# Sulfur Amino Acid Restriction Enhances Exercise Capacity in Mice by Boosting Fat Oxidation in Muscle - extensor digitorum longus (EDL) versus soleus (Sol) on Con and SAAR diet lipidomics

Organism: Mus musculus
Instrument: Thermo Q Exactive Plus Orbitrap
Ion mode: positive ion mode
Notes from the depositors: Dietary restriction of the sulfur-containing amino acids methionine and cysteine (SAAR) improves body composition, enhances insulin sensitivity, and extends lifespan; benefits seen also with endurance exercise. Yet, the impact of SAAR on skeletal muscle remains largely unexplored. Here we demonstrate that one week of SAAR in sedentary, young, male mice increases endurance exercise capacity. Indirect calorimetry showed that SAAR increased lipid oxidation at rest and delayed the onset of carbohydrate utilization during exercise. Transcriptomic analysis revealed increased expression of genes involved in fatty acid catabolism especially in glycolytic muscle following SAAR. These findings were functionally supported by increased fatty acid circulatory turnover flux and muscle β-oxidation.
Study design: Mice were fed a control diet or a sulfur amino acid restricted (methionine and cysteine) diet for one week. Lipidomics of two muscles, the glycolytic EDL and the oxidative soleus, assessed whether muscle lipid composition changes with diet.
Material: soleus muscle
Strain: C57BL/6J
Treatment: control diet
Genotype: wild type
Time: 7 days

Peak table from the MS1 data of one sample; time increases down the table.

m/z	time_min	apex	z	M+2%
470.108	16.80	3.7e5	-	-
828.649	16.83	2.6e6	1	18
748.644	16.83	2.4e6	1	13
760.644	16.83	1.2e6	1	-
842.707	16.83	1.0e6	1	-
874.712	16.83	9.0e5	1	-
762.661	16.83	7.2e5	1	-
802.632	16.83	7.0e5	1	-
468.111	16.83	5.1e5	-	-
714.602	16.83	4.3e5	1	-
689.201	16.83	3.7e5	-	-
898.729	16.83	3.7e5	1	-
788.751	16.83	3.5e5	-	-
654.639	16.83	3.1e5	-	-
669.333	16.85	1.8e6	-	-
740.639	16.85	1.3e6	1	-
824.697	16.85	8.6e5	1	-
540.535	16.85	4.5e5	-	-
864.689	16.85	3.2e5	-	-
610.613	16.85	3.2e5	-	-
706.742	16.87	1.1e6	1	-
529.461	16.87	8.7e5	1	-
714.685	16.87	7.5e5	1	-
652.587	16.87	7.4e5	1	-
918.694	16.87	5.0e5	1	-
697.660	16.87	4.1e5	1	-
669.544	16.87	4.1e5	1	-
798.780	16.87	3.9e5	1	-
776.821	16.87	3.2e5	-	-
814.712	16.90	1.6e6	1	21
778.655	16.90	6.7e5	1	-
784.763	16.90	6.7e5	1	-
836.695	16.90	6.0e5	1	-
870.694	16.92	2.8e6	1	18
920.754	16.92	2.7e6	1	-
709.717	16.92	1.2e6	1	-
255.210	16.92	9.6e5	1	-
644.595	16.92	8.0e5	1	-
555.534	16.92	6.3e5	-	-
894.695	16.92	4.5e5	1	-
723.733	16.92	4.3e5	-	-
537.524	16.92	4.0e5	-	-
784.665	16.92	3.9e5	1	-
960.749	16.94	4.1e5	1	-
896.710	16.94	3.7e5	1	-
670.610	16.97	1.5e6	1	-
264.268	16.97	8.2e5	-	-
747.733	16.97	7.4e5	1	-
721.717	16.97	6.9e5	1	-
690.566	16.97	4.3e5	1	-
696.649	16.97	4.1e5	-	-
656.583	16.97	3.8e5	-	-
656.525	16.97	3.5e5	-	-
642.603	16.97	3.4e5	-	-
766.654	16.99	3.1e6	1	12
850.712	16.99	2.4e6	1	15
735.733	16.99	1.8e6	1	13
666.566	16.99	1.6e6	1	-
905.762	16.99	1.2e6	-	-
313.273	16.99	1.2e6	1	-
535.544	16.99	1.0e6	1	-
698.629	16.99	1.0e6	1	-
619.527	16.99	6.7e5	1	-
749.749	16.99	6.2e5	1	-
597.545	16.99	4.0e5	-	-
700.606	16.99	3.6e5	-	-
633.506	16.99	3.0e5	-	-
548.503	17.01	2.2e6	1	-
900.728	17.01	1.4e6	1	-
858.693	17.01	9.7e5	1	19
826.713	17.01	8.4e5	-	-
552.571	17.01	7.5e5	1	-
804.668	17.01	3.7e5	1	-
937.752	17.01	3.5e5	-	-
774.660	17.04	1.5e6	1	-
581.550	17.04	1.2e6	1	-
786.660	17.04	6.8e5	-	-
563.539	17.04	5.3e5	-	-
732.613	17.04	5.2e5	1	-
709.536	17.04	3.9e5	1	-
788.893	17.06	6.8e5	1	-
645.543	17.06	6.1e5	1	-
763.468	17.06	4.6e5	1	-
852.647	17.06	3.9e5	-	-
946.769	17.08	2.3e6	1	-
726.624	17.08	4.6e5	-	-
623.561	17.08	3.5e5	-	-
792.670	17.11	2.4e6	1	16
682.598	17.11	1.8e6	-	-
980.277	17.11	1.6e6	1	75
710.628	17.11	1.5e6	1	-
843.730	17.11	1.3e6	1	-
605.550	17.11	1.2e6	1	-
856.723	17.11	6.9e5	1	-
339.289	17.11	6.6e5	-	-
614.493	17.11	4.6e5	1	-
736.644	17.13	2.6e6	1	-
692.582	17.13	1.9e6	1	-
501.430	17.13	1.9e6	1	-
659.521	17.13	1.5e6	1	-
690.602	17.13	1.4e6	1	-
738.661	17.13	1.4e6	1	-
381.299	17.13	8.6e5	1	-
549.487	17.13	7.6e5	1	-
695.592	17.13	5.1e5	-	-
881.683	17.13	4.3e5	1	-
696.613	17.13	3.7e5	-	-
963.768	17.13	3.5e5	-	-
846.292	17.13	3.2e5	-	-
549.560	17.15	8.2e5	1	-
566.586	17.15	6.7e5	1	-
670.576	17.15	5.0e5	1	-
668.654	17.15	4.7e5	1	-
592.508	17.15	3.7e5	1	-
445.367	17.15	3.2e5	-	-
532.411	17.18	8.6e5	-	-
655.483	17.18	8.5e5	1	-
672.592	17.18	4.4e5	1	-
624.628	17.18	4.3e5	1	-
926.743	17.20	2.0e6	1	-
730.597	17.20	1.5e6	1	-
896.754	17.20	1.2e6	1	16
846.693	17.20	1.1e6	1	-
665.596	17.20	5.7e5	-	-
651.648	17.20	3.1e5	-	-
728.581	17.22	1.5e6	1	-
600.477	17.22	9.9e5	1	-
586.461	17.22	8.3e5	1	-
835.505	17.22	8.2e5	1	-
758.382	17.22	6.3e5	1	-
723.732	17.22	6.1e5	1	-
658.610	17.22	5.1e5	-	-
962.765	17.22	5.1e5	-	-
547.345	17.22	4.5e5	-	-
409.330	17.22	3.9e5	-	-
747.468	17.22	3.9e5	-	-
790.703	17.22	3.5e5	-	-
778.800	17.25	3.1e5	-	-
818.685	17.25	3.0e5	1	-
607.566	17.27	4.9e5	-	-
984.823	17.27	3.2e5	1	-
922.770	17.29	3.0e6	1	20
718.597	17.29	1.3e6	1	-
642.566	17.29	7.1e5	1	-
907.699	17.29	4.5e5	1	-
662.644	17.29	4.2e5	-	-
754.596	17.29	3.2e5	-	-
738.652	17.29	2.9e5	-	-
708.612	17.32	2.4e6	1	-
764.676	17.32	2.2e6	1	14
536.576	17.32	2.2e6	1	-
685.536	17.32	1.9e6	1	11
575.503	17.32	9.2e5	1	-
407.315	17.32	9.0e5	1	-
721.607	17.32	6.8e5	1	-
623.680	17.32	5.7e5	-	-
745.608	17.32	5.5e5	1	-
722.628	17.32	4.6e5	1	-
818.831	17.32	3.8e5	1	-
894.691	17.32	3.1e5	1	-
837.614	17.34	1.9e6	1	17
924.719	17.34	1.7e6	1	-
938.735	17.34	9.8e5	1	23
383.315	17.34	7.8e5	-	-
854.641	17.34	5.9e5	1	-
752.639	17.34	5.6e5	1	-
571.354	17.34	5.2e5	-	-
551.539	17.34	3.1e5	-	-
692.617	17.39	4.6e5	-	-
938.764	17.39	3.7e5	1	-
830.663	17.41	1.3e6	1	16
890.743	17.41	5.7e5	1	-
565.602	17.41	4.7e5	-	-
851.614	17.41	3.5e5	1	-
788.675	17.43	2.7e6	1	-
734.629	17.43	1.8e6	1	-
574.461	17.43	1.0e6	1	-
436.269	17.43	1.0e6	-	-
711.551	17.43	9.7e5	1	-
810.717	17.43	7.2e5	1	-
778.655	17.43	5.2e5	1	-
771.623	17.43	4.6e5	-	-
598.540	17.43	4.0e5	-	-
806.686	17.43	3.4e5	-	-
886.748	17.46	2.4e6	-	-
790.690	17.46	2.1e6	1	15
490.461	17.46	8.3e5	1	-
638.644	17.46	4.5e5	1	-
747.624	17.46	4.0e5	-	-
836.606	17.46	3.3e5	-	-
748.644	17.46	3.1e5	-	-
748.789	17.48	8.5e5	1	-
484.268	17.48	7.1e5	-	-
608.633	17.48	6.6e5	1	-
908.782	17.48	5.6e5	-	-
933.714	17.48	5.2e5	1	-
964.779	17.48	4.3e5	1	-
957.794	17.48	3.4e5	-	-
920.310	17.48	3.3e5	-	-
768.669	17.48	3.0e5	-	-
